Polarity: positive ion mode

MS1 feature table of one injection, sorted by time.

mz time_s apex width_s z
575.501 637 1.2e4 3 1
393.267 637 1.2e4 2 -
928.494 637 1.0e4 1 -
394.749 637 8.8e3 3 -
605.554 637 8.6e3 2 -
485.741 637 8.6e3 2 2
426.320 637 8.6e3 2 -
690.548 637 8.0e3 2 -
476.307 637 7.6e3 3 -
599.502 637 7.1e3 3 -
386.257 637 6.6e3 2 -
346.259 637 5.8e3 2 -
433.803 637 4.5e3 2 -
145.980 637 4.4e3 3 -
434.303 637 4.3e3 3 -
316.912 637 4.3e3 3 -
886.522 637 3.8e3 2 -
100.956 637 1.5e4 5 -
143.981 637 1.3e4 3 -
299.889 637 1.3e4 3 -
140.990 637 1.1e4 3 -
378.208 637 9.1e3 2 -
359.166 637 6.9e3 2 -
484.731 637 5.8e3 3 -
803.499 637 5.4e3 2 -
472.229 637 5.1e3 3 -
300.890 637 5.0e3 3 -
420.258 637 4.8e3 2 -
228.895 637 4.4e3 12 -
479.224 637 4.3e3 3 -
497.745 637 4.1e3 2 -
861.509 637 3.7e3 2 -
407.755 637 3.0e4 3 2
379.251 637 2.2e4 2 2
420.763 637 1.6e4 3 -
335.165 637 1.5e4 3 -
406.751 637 1.4e4 2 2
472.735 637 1.2e4 3 2
471.722 637 8.1e3 3 -
256.941 637 7.1e3 3 -
370.244 637 7.0e3 3 -
480.721 637 6.8e3 3 -
265.900 637 6.3e3 8 -
466.216 637 6.1e3 3 2
481.234 637 6.1e3 2 -
306.892 637 6.0e3 5 -
494.238 637 4.4e3 3 -
417.846 637 4.4e3 10 -
369.350 638 2.4e4 4 1
247.891 638 2.2e4 9 -
303.884 638 1.3e4 5 1
167.985 638 9.4e3 5 -
135.991 638 7.3e3 6 -
951.422 638 5.9e3 2 -
243.922 638 4.8e3 2 -
389.722 638 4.4e3 3 -
479.722 638 4.3e3 3 -
327.200 638 4.3e3 5 -
241.884 638 2.6e4 4 -
124.956 638 1.9e4 5 -
953.429 638 1.3e4 2 -
155.975 638 8.1e3 6 -
225.911 638 6.9e3 3 -
286.889 638 6.7e3 3 -
979.451 638 6.1e3 2 -
955.427 638 5.2e3 2 -
945.400 638 5.0e3 1 -
149.081 638 4.3e3 5 -
189.113 638 4.2e3 4 -
217.107 638 3.9e3 2 -
971.415 638 3.6e3 1 -
174.953 638 3.2e4 3 -
277.860 638 2.2e4 4 -
133.926 638 1.4e4 3 -
247.167 638 1.4e4 5 -
279.859 638 9.3e3 4 -
408.787 638 7.1e3 8 -
294.864 638 6.9e3 5 -
279.092 638 6.1e3 63 -
296.859 638 4.6e3 3 -
148.085 638 4.5e3 5 -
150.995 638 4.3e3 2 -
117.958 638 3.6e3 8 -
142.975 639 2.0e4 13 -
261.891 639 1.3e4 11 -
184.000 639 7.9e3 16 -
163.097 639 7.2e3 8 -
156.986 639 6.7e3 5 -
165.112 639 6.7e3 5 -
173.956 639 5.0e3 2 -
359.817 639 4.4e3 10 -
213.888 639 4.1e3 4 -
90.506 639 2.2e4 6 -
127.966 639 1.1e4 8 -
91.504 639 9.7e3 6 -
278.894 639 9.3e3 6 -
149.955 639 8.3e3 6 -
90.008 639 7.3e3 11 -
108.961 639 7.3e3 6 -
99.512 639 7.2e3 5 -
186.955 639 6.2e3 7 -
295.867 639 5.9e3 4 -
147.971 639 3.9e3 8 -
111.983 639 3.1e4 5 -
81.520 639 1.5e4 9 -
136.462 639 8.3e3 8 -
127.457 639 5.3e3 7 -
195.992 639 4.9e3 9 -
61.007 639 4.9e3 9 -
88.509 639 4.2e3 11 -
68.993 640 1.9e4 11 -
275.888 640 1.9e4 9 -
125.081 640 7.3e3 7 -
72.937 640 5.6e3 14 -
257.939 640 5.0e3 3 -
256.938 640 7.6e3 3 -
82.013 640 4.2e3 19 -
112.956 640 1.7e4 14 -
244.946 640 5.3e3 11 -
184.984 640 4.0e3 7 -
176.971 641 1.2e4 26 -
219.896 641 2.7e4 11 -
260.925 641 2.2e4 12 -
126.957 641 1.4e4 13 -
118.064 641 1.0e4 11 1
239.966 642 1.1e4 9 -
129.067 642 1.0e4 9 -
154.003 642 3.8e3 19 -
208.942 642 1.6e4 21 -
215.924 642 5.4e3 2 -
237.907 642 5.3e3 11 -
372.870 642 4.1e3 9 1
167.011 642 1.6e4 24 -
236.939 642 6.4e3 10 -
114.965 642 2.1e4 17 -
272.923 642 8.2e3 3 -
256.941 642 7.1e3 2 -
297.874 642 6.4e3 12 -
449.780 642 3.8e3 10 -
276.895 643 3.0e4 15 -
98.511 643 1.4e4 13 -
347.817 643 3.0e4 12 -
248.900 643 1.8e4 14 -
115.978 643 1.7e4 11 -
231.898 643 9.7e3 15 -
111.974 643 2.5e4 9 -
363.788 643 1.2e4 13 1
465.754 643 4.5e3 10 -
365.827 643 3.9e3 11 -
318.792 643 3.7e3 8 -
246.861 644 2.0e4 13 -
264.873 644 5.9e3 13 -
243.922 644 5.3e3 14 -
388.842 644 4.9e3 12 -
404.815 644 4.2e3 12 -
202.894 644 4.1e3 15 -
111.978 644 2.6e4 4 -
285.892 644 9.7e3 14 -
148.976 644 5.7e3 16 -
171.992 644 2.1e4 32 -
348.824 645 5.7e3 14 -
259.892 645 3.4e4 14 -
305.899 645 8.4e3 27 -
320.829 645 7.0e3 13 -
203.904 645 3.7e3 16 -
152.994 646 6.5e3 25 -
215.927 646 4.4e3 2 -
252.971 646 4.2e3 13 -
257.896 646 3.6e3 3 -
199.976 646 4.9e3 19 -
175.534 647 4.5e3 19 -
155.990 647 7.6e3 19 -
131.971 648 8.7e3 17 -
334.870 648 6.9e3 13 -
318.897 650 6.9e3 18 -
218.977 650 4.6e3 2 -
234.946 655 4.3e3 10 -
302.927 655 3.7e3 43 -
200.995 656 2.2e4 26 -
336.909 657 5.0e3 33 -
195.956 658 4.7e3 8 -
217.994 659 3.8e3 12 -
316.055 660 2.1e4 1 -
88.952 660 1.5e4 2 -
198.941 660 1.5e4 1 -
188.920 660 1.2e4 2 -
280.097 660 7.6e3 2 -
77.039 660 7.5e3 1 -
100.113 660 7.3e3 2 -
350.833 660 6.5e3 2 -
236.939 660 6.9e3 11 -
218.974 660 6.3e3 18 -
234.949 661 3.7e3 2 -
219.899 661 5.0e3 13 -
279.907 664 3.9e3 2 -
236.939 665 6.7e3 4 -
255.945 665 9.2e3 2 1
218.974 667 5.2e3 7 -
278.935 669 4.0e3 18 -
279.910 669 4.1e3 4 -
